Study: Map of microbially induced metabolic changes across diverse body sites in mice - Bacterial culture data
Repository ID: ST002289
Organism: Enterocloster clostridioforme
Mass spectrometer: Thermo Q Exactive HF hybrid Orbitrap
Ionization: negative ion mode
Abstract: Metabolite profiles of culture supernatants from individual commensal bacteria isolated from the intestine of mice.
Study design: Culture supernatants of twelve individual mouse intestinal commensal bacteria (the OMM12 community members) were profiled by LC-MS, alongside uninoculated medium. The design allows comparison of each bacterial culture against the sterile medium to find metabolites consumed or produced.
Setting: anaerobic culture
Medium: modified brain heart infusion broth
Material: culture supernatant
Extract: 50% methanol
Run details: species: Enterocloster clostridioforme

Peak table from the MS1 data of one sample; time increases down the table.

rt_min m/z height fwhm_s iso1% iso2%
3.93 246.064 1.2e4 9 - -
3.93 245.815 1.1e4 11 - -
3.93 159.915 1.1e4 5 - -
3.93 325.103 1.1e4 6 - -
3.93 123.911 9.5e3 9 - -
3.94 229.860 7.5e4 3 - -
3.94 262.833 5.0e4 4 - -
3.94 285.839 4.5e4 4 - -
3.94 203.905 3.6e4 5 - -
3.94 274.857 3.5e4 4 - -
3.94 268.821 3.3e4 4 - -
3.94 239.827 2.8e4 6 - -
3.94 200.880 2.8e4 4 - -
3.94 251.851 2.0e4 7 - -
3.94 183.885 1.9e4 5 - -
3.94 121.913 1.8e4 12 - -
3.94 343.081 1.8e4 4 - -
3.94 214.934 1.8e4 14 - -
3.94 142.913 1.8e4 8 - -
3.94 201.876 1.7e4 6 - -
3.94 259.900 1.4e4 4 - -
3.94 271.901 1.4e4 5 - -
3.94 169.989 1.2e4 5 - -
3.94 179.879 1.2e4 14 - -
3.94 216.882 1.1e4 3 - -
3.94 300.119 1.1e4 13 - -
3.94 197.886 1.1e4 6 - -
3.94 202.898 9.5e3 6 - -
3.95 196.097 2.8e4 7 - -
3.95 236.894 1.3e4 15 - -
3.95 201.926 1.3e4 6 - -
3.95 114.056 1.1e4 8 - -
3.96 184.072 5.6e4 8 - -
3.96 276.053 3.6e4 6 - -
3.96 301.833 1.2e4 6 - -
3.96 172.985 9.6e3 56 - -
3.97 265.147 7.8e4 4 13 -
3.97 113.035 6.5e4 10 - -
3.97 157.871 4.4e4 16 - -
3.97 216.087 3.5e4 7 - -
3.97 89.009 2.5e4 12 - -
3.97 201.087 2.0e4 13 - -
3.97 157.930 1.5e4 34 - -
3.97 264.086 1.2e4 6 - -
3.97 256.936 1.1e4 54 - -
3.97 128.071 1.0e4 7 - -
3.97 142.995 1.0e4 58 - -
3.97 232.974 9.8e3 23 - -
3.99 187.072 8.3e4 9 8 -
3.99 201.037 4.1e4 37 - -
3.99 143.046 3.2e4 10 - -
3.99 184.061 2.5e4 8 - -
3.99 238.032 2.2e4 8 - -
3.99 136.862 1.2e4 4 - -
4.00 247.108 2.0e4 7 - -
4.00 453.270 1.2e4 10 - -
4.01 292.081 2.7e4 6 17 -
4.02 229.951 7.1e4 13 - -
4.02 146.982 2.5e4 49 - -
4.02 241.972 2.3e4 8 - -
4.02 248.059 2.2e4 5 - -
4.02 172.946 1.6e4 34 - -
4.02 157.050 1.1e4 9 - -
4.02 227.959 9.3e3 3 - -
4.04 132.867 7.6e4 7 - -
4.04 224.802 7.1e4 7 - -
4.04 100.926 5.0e4 10 - -
4.04 118.924 4.9e4 27 - -
4.04 318.736 4.6e4 8 - -
4.04 134.864 4.5e4 7 - -
4.04 244.967 4.3e4 8 - -
4.04 244.849 3.2e4 5 - -
4.04 134.865 2.8e4 7 - -
4.04 246.846 2.7e4 5 - -
4.04 131.034 2.3e4 38 - -
4.04 145.931 2.3e4 7 - -
4.04 155.951 2.0e4 9 - -
4.04 226.801 1.9e4 7 - -
4.04 255.821 1.9e4 7 - -
4.04 91.028 1.8e4 60 - -
4.04 136.862 1.8e4 4 - -
4.04 145.061 1.7e4 5 - -
4.04 320.124 1.6e4 7 - -
4.04 213.888 1.6e4 8 - -
4.04 173.962 1.6e4 9 - -
4.04 167.836 1.4e4 7 - -
4.04 339.118 1.4e4 7 - -
4.04 226.799 1.4e4 6 - -
4.04 285.063 1.3e4 8 - -
4.04 102.056 1.3e4 7 - -
4.04 334.103 1.3e4 7 - -
4.04 175.957 1.1e4 10 - -
4.04 169.833 1.1e4 7 - -
4.04 248.843 9.7e3 5 - -
4.04 364.150 9.7e3 7 - -
4.05 257.113 3.7e4 6 12 -
4.05 257.818 2.2e4 7 - -
4.05 310.095 1.7e4 7 - -
4.05 93.009 1.1e4 10 - -
4.06 183.040 3.4e4 5 - -
4.06 219.076 3.1e4 7 - -
4.06 229.118 2.3e4 10 - -
4.06 292.093 1.8e4 5 - -
4.06 352.150 1.7e4 12 - -
4.06 275.064 1.6e4 4 - -
4.06 139.051 1.2e4 6 - -
4.06 284.037 9.9e3 4 - -
4.07 249.807 5.9e4 13 - -
4.07 107.025 3.5e4 9 - -
4.07 244.081 2.3e4 7 - -
4.07 314.134 1.6e4 7 - -
4.07 178.920 1.5e4 48 - -
4.07 314.171 9.9e3 7 - -
4.09 222.810 6.8e4 4 - -
4.09 115.003 6.5e4 2 - -
4.10 121.051 1.7e4 6 - -
4.12 380.712 1.8e4 10 - -
4.12 390.178 1.8e4 9 - -
4.12 439.218 1.7e4 11 - -
4.12 188.056 1.5e4 9 - -
4.12 212.055 1.3e4 9 - -
4.12 215.066 1.2e4 8 - -
4.14 212.038 7.6e4 5 9 -
4.14 215.032 7.4e4 25 - -
4.14 198.022 2.8e4 6 - -
4.14 168.066 2.6e4 8 - -
4.14 182.990 1.8e4 4 - -
4.14 309.173 1.6e4 7 - -
4.14 309.069 1.5e4 5 - -
4.14 289.742 1.4e4 13 - -
4.14 236.894 1.3e4 21 - -
4.14 287.745 1.3e4 15 - -
4.14 311.783 1.2e4 6 - -
4.14 208.851 1.2e4 4 - -
4.14 439.254 1.0e4 10 - -
4.15 222.076 7.7e4 5 11 -
4.15 242.854 2.7e4 16 - -
4.15 293.048 1.5e4 8 - -
4.15 333.758 9.2e3 12 - -
4.16 71.014 7.7e4 14 - -
4.16 299.113 3.7e4 7 - -
4.16 293.178 2.4e4 7 - -
4.16 127.003 1.2e4 7 - -
4.17 180.876 6.7e4 16 11 -
4.17 197.092 3.9e4 4 - -
4.18 121.913 1.9e4 12 - -
4.18 345.119 1.5e4 7 - -
4.18 215.103 1.4e4 12 - -
4.18 273.108 1.3e4 13 - -
4.18 197.886 1.3e4 9 - -
4.20 269.086 6.1e4 26 11 -
4.20 253.043 5.0e4 8 8 -
4.20 264.071 4.9e4 27 9 -
4.20 265.147 4.8e4 6 17 -
4.20 328.186 3.9e4 6 18 -
4.20 213.087 3.7e4 7 - -
4.20 412.171 3.2e4 8 20 -
4.20 279.058 1.4e4 8 - -
4.20 258.923 1.4e4 18 - -
4.20 259.900 1.3e4 11 - -
4.20 202.898 1.1e4 12 - -
4.20 186.053 9.8e3 8 - -
4.21 191.049 8.8e4 5 - -
4.21 148.043 8.4e4 6 - -
4.21 225.061 5.8e4 28 8 -
4.21 314.113 4.3e4 6 - -
4.21 155.906 2.8e4 14 - -
4.21 200.880 2.4e4 9 - -
4.21 208.851 2.0e4 4 - -
4.21 365.118 1.8e4 7 - -
4.21 292.054 1.4e4 7 - -
4.21 271.901 1.4e4 11 - -
4.21 270.072 1.2e4 8 - -
4.21 301.833 1.2e4 13 - -
4.21 198.076 1.1e4 7 - -
4.21 138.055 1.1e4 8 - -
4.22 151.060 8.1e4 11 6 -
4.22 158.900 7.2e4 13 - -
4.22 343.081 2.3e4 10 - -
4.22 183.885 2.2e4 8 - -
4.22 284.980 1.6e4 7 - -
4.22 251.851 1.6e4 14 - -
4.22 207.038 1.4e4 8 - -
4.22 298.128 1.3e4 5 - -
4.22 243.014 1.2e4 7 - -
4.22 413.185 1.2e4 9 - -
4.22 179.879 1.1e4 13 - -
4.22 242.825 9.6e3 7 - -
4.22 266.020 9.3e3 6 - -
4.22 244.908 9.3e3 8 - -
4.23 229.860 6.5e4 6 - -
4.23 262.833 4.5e4 9 - -
4.23 141.066 4.4e4 6 - -
4.23 203.905 4.2e4 10 - -
4.23 285.839 3.9e4 6 - -
4.23 268.821 3.3e4 8 - -
4.23 274.857 2.9e4 9 - -
4.23 291.097 1.9e4 7 - -
4.23 180.059 1.7e4 25 - -
4.23 142.913 1.7e4 12 - -
4.23 179.883 1.7e4 15 - -
4.23 288.834 1.4e4 6 - -
4.23 411.223 1.3e4 8 - -
4.23 265.828 1.2e4 7 - -
4.23 216.882 1.2e4 6 - -
4.23 123.911 9.9e3 12 - -
4.24 186.903 2.8e4 12 - -
4.24 313.868 2.6e4 9 - -
4.24 214.934 2.6e4 17 - -
4.24 217.029 2.0e4 27 - -
4.24 399.169 1.7e4 5 - -
4.24 97.968 1.6e4 9 - -
4.24 159.915 1.4e4 10 - -
4.24 201.926 1.3e4 10 - -
4.24 265.829 1.2e4 6 - -
4.26 388.186 6.0e4 7 22 -
4.26 197.066 5.8e4 10 - -
4.26 208.060 4.4e4 8 - -
4.26 213.123 3.7e4 9 - -
4.26 185.844 3.4e4 13 - -
4.26 239.827 2.8e4 13 - -
4.26 182.873 2.7e4 17 - -
4.26 287.087 2.0e4 9 - -
4.26 218.854 1.6e4 12 - -
4.26 201.051 1.2e4 9 - -
4.26 211.081 1.2e4 10 - -
4.27 183.847 5.8e4 13 - -
4.27 131.046 3.8e4 6 - -
4.27 165.076 3.0e4 9 - -
4.27 301.103 2.6e4 7 - -
4.27 425.202 2.4e4 10 20 -
4.27 315.118 1.5e4 11 - -
4.27 178.871 9.4e3 27 - -
4.28 88.040 8.0e4 6 - -
4.28 290.862 3.9e4 15 - -
4.28 260.113 1.3e4 7 - -
4.28 292.859 1.2e4 14 - -
4.29 139.039 2.0e4 4 - -
4.29 216.821 1.9e4 23 - -
4.29 297.934 1.4e4 21 - -
4.29 280.824 1.1e4 23 - -
4.29 221.902 1.0e4 76 - -
4.29 124.040 9.9e3 30 - -
4.30 117.928 7.3e4 124 - -
4.30 162.838 3.3e4 58 - -
4.30 168.989 2.9e4 4 - -
4.30 212.978 2.4e4 4 - -
4.30 225.914 2.1e4 28 - -
4.30 183.029 1.3e4 4 - -
4.30 95.050 1.1e4 4 - -
4.32 84.990 8.2e4 46 - -
4.32 198.087 7.7e4 7 7 -
4.32 267.856 4.8e4 11 - -
4.32 170.045 3.3e4 27 - -
4.32 89.008 2.4e4 23 - -
4.32 376.163 2.3e4 10 - -
4.32 144.959 2.0e4 47 - -
4.32 283.129 1.9e4 5 - -
4.32 278.827 1.8e4 33 - -
4.32 374.129 1.5e4 45 - -
4.33 214.071 4.5e4 6 11 -
4.33 249.807 3.8e4 6 - -
4.33 269.853 2.9e4 12 - -
4.33 202.071 2.3e4 7 - -
4.33 245.077 1.9e4 6 - -
4.34 129.055 4.2e4 12 - -
4.37 409.145 1.2e4 7 - -
4.38 300.098 7.7e4 5 - -
4.38 425.239 6.5e4 10 21 -
4.38 146.045 6.0e4 10 - -
4.38 139.003 3.6e4 5 - -
4.38 459.171 3.2e4 5 22 -
4.38 259.129 2.6e4 8 - -
4.38 237.039 1.7e4 4 - -
4.38 200.055 1.4e4 5 - -
4.38 514.187 1.1e4 6 - -
4.38 370.009 9.7e3 5 - -
4.38 313.043 9.7e3 6 - -
4.38 284.113 9.3e3 5 - -
4.39 297.069 7.8e4 6 10 -
4.39 314.098 7.7e4 6 12 -
4.39 160.061 4.6e4 8 - -
4.39 372.158 3.7e4 5 16 -
4.39 336.080 3.0e4 6 - -
4.39 329.006 3.0e4 6 - -
4.39 265.058 1.9e4 6 - -
4.39 341.095 1.7e4 5 - -
4.39 283.067 1.6e4 6 - -
4.39 287.040 1.5e4 6 - -
4.39 164.835 9.2e3 48 - -
4.40 298.128 5.2e4 5 18 -
4.40 251.064 1.2e4 6 - -
4.40 230.079 1.2e4 7 - -
4.42 157.871 5.2e4 19 - -
4.42 374.170 2.6e4 5 17 -
4.42 323.968 1.0e4 21 - -
4.43 114.056 1.8e4 6 - -
4.43 82.954 9.6e3 6 - -
4.44 162.982 2.7e4 8 - -
4.44 226.082 2.7e4 6 - -
4.44 212.978 2.1e4 7 - -
4.44 159.869 2.0e4 23 - -
4.44 141.959 1.4e4 32 - -
4.44 227.139 1.1e4 9 - -
4.44 118.992 1.1e4 12 - -
4.45 411.187 5.9e4 4 19 -
4.45 362.147 5.9e4 4 - -
4.45 114.934 3.6e4 87 - -
4.45 394.158 1.6e4 4 - -
4.45 196.978 1.1e4 21 - -
4.45 348.152 1.1e4 4 - -
4.45 433.168 1.1e4 5 - -
4.45 451.254 9.5e3 10 - -
4.47 158.045 2.0e4 6 - -
4.47 364.144 1.5e4 5 - -
4.47 426.095 1.3e4 5 - -
4.47 101.924 1.1e4 23 - -
4.48 483.244 2.4e4 4 - -
4.48 348.116 2.4e4 4 - -
4.48 401.959 2.2e4 4 - -
4.48 389.166 2.2e4 4 - -
4.48 403.956 2.2e4 4 - -
4.48 89.040 2.0e4 17 - -
4.48 568.296 1.7e4 3 - -
4.48 197.129 1.1e4 4 - -
4.49 361.114 1.6e4 7 - -
4.49 312.074 1.2e4 6 - -
4.49 298.139 1.2e4 13 - -
4.49 230.081 1.1e4 7 - -
4.50 144.030 8.4e4 6 - -
4.50 159.029 5.5e4 6 - -
4.50 199.108 3.6e4 8 - -
4.52 322.103 3.3e4 7 17 -
4.52 180.899 2.4e4 27 - -
4.52 136.909 1.4e4 42 - -
4.52 331.092 1.1e4 4 - -
4.53 84.990 8.8e4 13 - -
4.53 144.943 1.6e4 45 - -
4.53 229.938 1.4e4 24 - -
4.53 250.071 1.4e4 5 - -
4.54 185.949 6.7e4 33 - -
4.54 102.948 6.3e4 44 - -
4.54 244.849 5.1e4 12 - -
4.54 255.821 3.8e4 20 - -
4.54 102.956 3.0e4 48 - -
4.54 246.097 1.6e4 5 - -
4.54 443.190 1.3e4 10 - -
4.54 398.090 1.3e4 25 - -
4.54 430.028 1.2e4 52 - -
4.54 250.059 1.1e4 6 - -
4.54 271.129 1.1e4 7 - -
4.54 437.238 9.6e3 9 - -
4.55 157.036 4.6e4 4 - -
4.55 246.846 4.2e4 22 - -
4.55 167.836 1.8e4 20 - -
4.55 169.833 1.7e4 21 - -
4.55 113.988 1.1e4 47 - -
4.55 299.098 1.0e4 8 - -
4.55 149.027 9.3e3 43 - -
4.57 339.198 3.7e4 13 21 -
4.57 134.865 3.4e4 23 - -
4.57 136.862 1.9e4 26 - -
4.57 184.934 1.5e4 22 - -
4.57 191.928 1.3e4 26 - -
4.57 248.843 1.2e4 12 - -
4.57 140.985 1.1e4 18 - -
4.57 90.933 1.1e4 15 - -
4.58 284.957 1.5e4 21 - -
4.58 173.962 1.4e4 26 - -
4.58 228.087 1.1e4 6 - -
4.58 238.952 1.0e4 24 - -
4.59 201.957 8.9e4 23 - -
4.59 113.035 6.7e4 7 - -
4.59 84.990 6.7e4 5 - -
4.59 202.035 2.8e4 10 - -
4.59 143.046 2.4e4 6 - -
4.59 97.931 2.2e4 25 - -
4.59 421.181 1.5e4 4 - -
4.59 157.967 1.4e4 26 - -
4.59 376.113 1.2e4 5 - -
4.59 298.176 1.1e4 5 - -
4.59 191.931 1.0e4 41 - -
4.59 171.060 9.4e3 8 - -
4.60 325.183 7.3e4 13 22 -
4.60 401.959 7.0e4 4 10 90
4.60 348.116 6.7e4 4 14 -
4.60 387.048 4.9e4 4 - -
4.60 197.129 4.4e4 4 - -
4.60 242.115 4.3e4 4 - -
4.60 505.226 3.2e4 4 - -
4.60 299.077 3.0e4 5 - -
4.60 331.149 2.9e4 4 - -
4.60 396.061 2.7e4 4 - -
4.60 526.224 2.7e4 4 - -
4.60 325.079 2.6e4 4 - -
4.60 261.087 2.6e4 4 - -
4.60 353.131 2.5e4 4 - -
4.60 369.030 2.5e4 4 - -
4.60 115.020 2.4e4 22 - -
4.60 263.100 2.3e4 4 - -
